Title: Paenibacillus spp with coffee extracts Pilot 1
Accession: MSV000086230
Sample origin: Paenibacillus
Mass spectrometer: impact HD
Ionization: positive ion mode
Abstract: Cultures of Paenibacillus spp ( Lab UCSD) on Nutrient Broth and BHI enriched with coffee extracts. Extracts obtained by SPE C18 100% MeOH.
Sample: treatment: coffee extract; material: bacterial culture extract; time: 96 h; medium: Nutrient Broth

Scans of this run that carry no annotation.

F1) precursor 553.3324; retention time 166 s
m/z | Intensity
553.332 | 182
440.244 | 160
325.174 | 186
309.132 | 188
230.138 | 143
229.135 | 999
212.081 | 424
211.122 | 156
183.124 | 154
70.022 | 113

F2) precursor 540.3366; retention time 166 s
m/z | Intensity
428.251 | 298
427.248 | 999
330.190 | 347
308.183 | 168
233.130 | 96
211.122 | 537
183.124 | 610
126.022 | 119
86.057 | 125
70.023 | 141

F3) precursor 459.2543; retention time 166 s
m/z | Intensity
361.184 | 170
360.181 | 606
264.125 | 203
263.122 | 999
197.105 | 162
195.089 | 49
169.107 | 312
126.022 | 88
98.023 | 81
70.022 | 221

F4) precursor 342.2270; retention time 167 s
m/z | Intensity
230.137 | 111
229.134 | 999
211.122 | 48
183.125 | 233
183.087 | 46
129.070 | 68
120.047 | 70
110.036 | 55
86.057 | 217
70.022 | 404

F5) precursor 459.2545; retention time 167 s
m/z | Intensity
361.184 | 159
360.181 | 551
264.125 | 210
263.122 | 999
197.105 | 146
195.089 | 47
169.107 | 297
126.023 | 104
98.023 | 87
70.022 | 268

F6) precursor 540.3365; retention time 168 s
m/z | Intensity
428.251 | 284
427.248 | 999
330.190 | 343
308.183 | 172
211.122 | 529
195.089 | 91
183.124 | 605
126.023 | 117
86.057 | 126
70.022 | 129

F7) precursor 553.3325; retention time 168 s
m/z | Intensity
553.332 | 165
440.243 | 158
325.174 | 187
309.133 | 166
230.138 | 145
229.135 | 999
212.081 | 455
211.122 | 188
183.124 | 205
70.022 | 148

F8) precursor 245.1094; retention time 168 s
m/z | Intensity
188.046 | 456
170.033 | 333
159.064 | 999
154.045 | 576
146.030 | 804
142.035 | 259
132.049 | 550
130.033 | 395
120.047 | 341
118.032 | 308

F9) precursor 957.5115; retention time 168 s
m/z | Intensity
644.340 | 175
616.345 | 102
531.253 | 116
436.249 | 109
434.197 | 264
406.201 | 78
315.161 | 161
314.158 | 999
226.098 | 171
217.097 | 91

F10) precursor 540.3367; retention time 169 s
m/z | Intensity
428.251 | 290
427.248 | 999
330.190 | 351
308.183 | 174
211.122 | 536
195.089 | 91
183.124 | 593
126.022 | 128
86.057 | 129
70.022 | 138

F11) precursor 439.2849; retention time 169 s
m/z | Intensity
327.198 | 137
326.195 | 620
230.138 | 157
229.134 | 999
211.122 | 118
183.124 | 200
126.022 | 89
98.023 | 79
86.057 | 100
70.022 | 177

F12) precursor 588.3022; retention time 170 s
m/z | Intensity
326.159 | 422
264.125 | 167
263.122 | 827
209.070 | 217
197.105 | 675
181.072 | 187
169.107 | 999
166.060 | 311
120.048 | 160
70.022 | 185

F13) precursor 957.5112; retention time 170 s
m/z | Intensity
644.341 | 176
460.258 | 186
459.254 | 644
434.197 | 266
360.181 | 361
315.161 | 166
314.158 | 999
263.122 | 138
226.098 | 195
197.105 | 236

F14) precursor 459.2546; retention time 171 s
m/z | Intensity
361.185 | 170
360.181 | 566
264.125 | 208
263.122 | 999
197.105 | 157
195.089 | 54
169.107 | 314
126.022 | 101
98.023 | 87
70.023 | 229

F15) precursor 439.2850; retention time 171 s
m/z | Intensity
327.198 | 139
326.195 | 581
230.138 | 155
229.135 | 999
211.122 | 119
183.124 | 197
126.023 | 89
98.023 | 88
86.057 | 99
70.023 | 185

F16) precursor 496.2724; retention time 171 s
m/z | Intensity
352.194 | 169
351.191 | 550
266.096 | 629
183.124 | 999
183.052 | 213
169.107 | 172
129.071 | 160
120.047 | 333
86.057 | 158
70.022 | 424

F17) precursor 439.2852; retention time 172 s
m/z | Intensity
327.198 | 143
326.195 | 602
230.138 | 162
229.135 | 999
211.122 | 123
183.124 | 210
126.023 | 87
98.023 | 89
86.057 | 99
70.023 | 191

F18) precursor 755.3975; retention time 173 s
m/z | Intensity
441.246 | 173
440.245 | 559
401.177 | 115
244.110 | 118
230.138 | 142
229.134 | 999
212.081 | 710
184.083 | 143
155.053 | 134
86.057 | 121

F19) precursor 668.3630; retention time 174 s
m/z | Intensity
441.247 | 91
440.244 | 316
343.186 | 76
309.134 | 78
230.138 | 140
229.135 | 999
212.081 | 539
201.101 | 108
184.083 | 127
167.055 | 89

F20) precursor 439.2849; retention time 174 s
m/z | Intensity
327.198 | 142
326.195 | 597
230.138 | 165
229.135 | 999
211.123 | 182
183.124 | 306
126.022 | 90
98.023 | 86
86.057 | 137
70.023 | 222

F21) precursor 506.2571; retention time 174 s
m/z | Intensity
303.160 | 195
302.157 | 999
229.135 | 171
189.099 | 195
177.077 | 212
171.050 | 667
143.052 | 376
129.070 | 182
120.047 | 493
86.021 | 391

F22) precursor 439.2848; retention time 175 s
m/z | Intensity
327.198 | 64
326.195 | 260
230.138 | 152
229.134 | 999
211.122 | 360
184.128 | 89
183.124 | 610
126.023 | 59
86.057 | 111
70.022 | 264

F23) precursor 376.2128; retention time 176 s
m/z | Intensity
264.126 | 101
263.122 | 631
229.134 | 485
217.112 | 111
183.124 | 190
166.060 | 98
129.070 | 111
120.047 | 999
86.057 | 193
70.022 | 461

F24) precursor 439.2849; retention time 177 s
m/z | Intensity
326.195 | 116
230.138 | 99
229.134 | 601
212.126 | 101
211.122 | 655
184.128 | 151
183.124 | 999
116.037 | 163
86.057 | 144
70.022 | 293

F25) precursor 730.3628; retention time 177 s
m/z | Intensity
730.362 | 742
488.283 | 127
340.121 | 216
245.150 | 146
244.147 | 999
226.134 | 176
217.112 | 306
147.084 | 126
129.071 | 127
70.022 | 115

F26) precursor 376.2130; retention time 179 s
m/z | Intensity
263.121 | 212
229.134 | 726
170.034 | 222
130.033 | 131
129.070 | 244
120.048 | 999
110.036 | 229
86.057 | 184
84.041 | 184
70.022 | 425

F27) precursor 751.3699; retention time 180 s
m/z | Intensity
751.369 | 780
490.233 | 300
489.230 | 999
360.181 | 287
326.159 | 590
263.122 | 782
261.106 | 530
233.109 | 334
197.105 | 277
166.059 | 278

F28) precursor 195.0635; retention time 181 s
m/z | Intensity
195.064 | 264
154.045 | 35
150.941 | 31
139.039 | 25
138.036 | 999
123.010 | 133
110.036 | 261
109.004 | 56
83.021 | 68
69.002 | 24

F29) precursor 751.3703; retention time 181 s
m/z | Intensity
751.369 | 720
489.230 | 999
360.182 | 323
326.159 | 655
263.122 | 892
261.106 | 623
233.109 | 405
197.105 | 358
169.107 | 305
166.060 | 316

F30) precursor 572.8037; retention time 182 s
m/z | Intensity
457.243 | 999
360.183 | 459
243.115 | 400
229.134 | 930
217.113 | 434
215.118 | 581
211.123 | 891
183.125 | 914
136.045 | 429
120.047 | 360

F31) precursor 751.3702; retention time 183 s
m/z | Intensity
751.370 | 726
489.230 | 999
360.181 | 327
326.159 | 689
263.122 | 953
261.106 | 653
233.109 | 432
197.105 | 379
169.107 | 332
166.059 | 344

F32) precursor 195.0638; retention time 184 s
m/z | Intensity
195.064 | 245
154.045 | 44
139.038 | 40
138.036 | 999
132.926 | 21
123.010 | 131
110.036 | 240
109.005 | 38
105.009 | 43
83.020 | 66

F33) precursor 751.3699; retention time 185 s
m/z | Intensity
751.369 | 610
489.230 | 932
326.159 | 699
263.122 | 999
261.106 | 719
233.109 | 547
197.106 | 441
169.107 | 428
166.059 | 354
136.045 | 347

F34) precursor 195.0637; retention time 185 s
m/z | Intensity
195.064 | 267
154.044 | 26
139.040 | 30
138.035 | 999
123.010 | 146
110.036 | 231
109.004 | 64
105.010 | 39
83.020 | 70

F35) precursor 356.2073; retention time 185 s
m/z | Intensity
197.105 | 676
132.070 | 310
129.070 | 206
129.034 | 153
120.047 | 149
110.036 | 123
86.057 | 999
84.041 | 120
84.005 | 261
70.023 | 133

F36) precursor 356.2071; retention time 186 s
m/z | Intensity
197.105 | 566
132.070 | 188
130.034 | 97
129.071 | 162
129.034 | 114
120.047 | 161
110.036 | 147
86.057 | 999
84.042 | 111
84.005 | 296

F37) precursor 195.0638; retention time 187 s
m/z | Intensity
195.064 | 242
139.038 | 58
138.036 | 999
132.926 | 32
123.010 | 201
111.022 | 28
110.036 | 259
109.004 | 37
98.023 | 34
83.020 | 73

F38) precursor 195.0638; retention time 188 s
m/z | Intensity
195.063 | 247
154.045 | 22
139.037 | 41
138.035 | 999
123.010 | 156
110.036 | 196
109.005 | 28
83.020 | 65

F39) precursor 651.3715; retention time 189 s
m/z | Intensity
428.251 | 300
427.248 | 999
330.190 | 272
322.163 | 273
308.183 | 180
280.186 | 279
211.122 | 238
183.124 | 265
120.048 | 146
86.057 | 131

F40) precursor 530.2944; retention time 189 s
m/z | Intensity
284.124 | 86
230.138 | 153
229.135 | 999
217.112 | 47
183.124 | 51
156.056 | 53
155.053 | 521
127.054 | 431
120.047 | 105
70.022 | 151

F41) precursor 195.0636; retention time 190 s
m/z | Intensity
195.064 | 255
154.045 | 28
139.039 | 37
138.035 | 999
124.079 | 29
123.009 | 162
110.036 | 252
109.005 | 42
83.020 | 68
69.002 | 21

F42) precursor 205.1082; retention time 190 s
m/z | Intensity
160.043 | 33
145.051 | 39
144.049 | 44
131.037 | 159
130.034 | 999
129.036 | 52
118.030 | 115
117.023 | 63
110.037 | 40
91.015 | 81

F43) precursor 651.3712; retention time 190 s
m/z | Intensity
428.250 | 317
427.248 | 999
330.189 | 489
322.163 | 360
211.123 | 682
183.124 | 593
129.071 | 334
120.047 | 428
86.057 | 303
70.023 | 312

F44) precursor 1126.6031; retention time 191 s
m/z | Intensity
1126.602 | 999
673.300 | 56
609.378 | 92
608.377 | 265
519.221 | 56
372.146 | 71
365.209 | 262
337.212 | 260
244.147 | 112
183.124 | 56

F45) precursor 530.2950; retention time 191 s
m/z | Intensity
284.123 | 84
230.138 | 169
229.134 | 999
183.124 | 110
155.053 | 477
129.071 | 126
127.054 | 397
120.047 | 220
86.057 | 124
70.022 | 222

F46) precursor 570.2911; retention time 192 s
m/z | Intensity
473.271 | 153
361.184 | 222
360.181 | 844
264.125 | 190
263.122 | 999
217.112 | 83
197.105 | 78
129.071 | 79
120.047 | 93
70.022 | 170

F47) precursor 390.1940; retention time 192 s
m/z | Intensity
231.093 | 203
197.105 | 107
186.067 | 96
136.045 | 104
129.070 | 92
121.051 | 93
120.047 | 999
110.036 | 102
86.057 | 226
84.005 | 92

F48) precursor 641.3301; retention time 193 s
m/z | Intensity
538.299 | 139
330.205 | 243
286.161 | 461
245.110 | 154
217.112 | 137
211.122 | 237
184.127 | 124
183.124 | 999
120.048 | 512
70.023 | 165

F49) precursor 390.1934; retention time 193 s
m/z | Intensity
232.096 | 49
231.093 | 208
197.105 | 70
186.066 | 112
166.060 | 76
132.071 | 56
121.051 | 95
120.048 | 999
86.057 | 177
84.005 | 66

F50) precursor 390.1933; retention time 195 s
m/z | Intensity
231.093 | 212
197.104 | 64
186.066 | 130
132.070 | 75
129.070 | 73
121.051 | 98
120.047 | 999
110.036 | 85
86.057 | 210
84.041 | 67

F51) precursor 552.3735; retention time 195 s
m/z | Intensity
440.287 | 303
439.285 | 999
342.228 | 323
326.195 | 374
229.135 | 518
211.122 | 634
183.124 | 727
126.023 | 149
86.057 | 216
70.023 | 243

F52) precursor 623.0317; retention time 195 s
m/z | Intensity
623.032 | 854
558.015 | 324
540.003 | 999
477.986 | 373
475.990 | 222
455.982 | 208
415.964 | 140
413.968 | 139
393.962 | 225
331.943 | 133

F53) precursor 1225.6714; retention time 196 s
m/z | Intensity
1225.671 | 999
852.503 | 43
618.291 | 42
609.377 | 93
608.377 | 275
471.220 | 42
365.209 | 194
337.213 | 153
244.147 | 67
217.112 | 67

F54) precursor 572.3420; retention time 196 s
m/z | Intensity
474.274 | 358
473.270 | 999
376.214 | 402
360.181 | 845
263.121 | 893
245.109 | 295
217.112 | 399
197.105 | 318
169.107 | 453
120.047 | 290

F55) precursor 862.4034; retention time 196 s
m/z | Intensity
600.265 | 143
471.219 | 272
443.224 | 220
372.146 | 396
327.162 | 120
326.159 | 789
264.124 | 183
263.121 | 999
197.105 | 193
169.107 | 353

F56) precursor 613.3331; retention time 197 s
m/z | Intensity
608.377 | 678
486.265 | 322
365.207 | 322
339.191 | 303
337.212 | 443
244.147 | 536
217.112 | 632
183.124 | 296
136.045 | 999
129.070 | 922

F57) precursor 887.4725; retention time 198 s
m/z | Intensity
887.471 | 999
772.406 | 147
627.351 | 115
481.280 | 146
480.277 | 607
366.211 | 117
365.208 | 581
337.212 | 441
261.107 | 116
183.125 | 107

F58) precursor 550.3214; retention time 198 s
m/z | Intensity
439.285 | 207
342.226 | 110
327.197 | 144
326.194 | 658
230.138 | 150
229.134 | 999
211.122 | 287
183.125 | 319
120.047 | 112
70.022 | 153

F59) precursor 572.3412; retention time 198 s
m/z | Intensity
473.272 | 999
459.214 | 702
376.213 | 509
229.136 | 607
217.112 | 582
197.106 | 469
169.107 | 478
129.070 | 502
120.048 | 814
70.023 | 537

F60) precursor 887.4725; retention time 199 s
m/z | Intensity
887.471 | 999
772.407 | 145
627.350 | 114
481.280 | 157
480.277 | 612
366.212 | 117
365.208 | 608
337.212 | 470
261.106 | 126
183.124 | 120
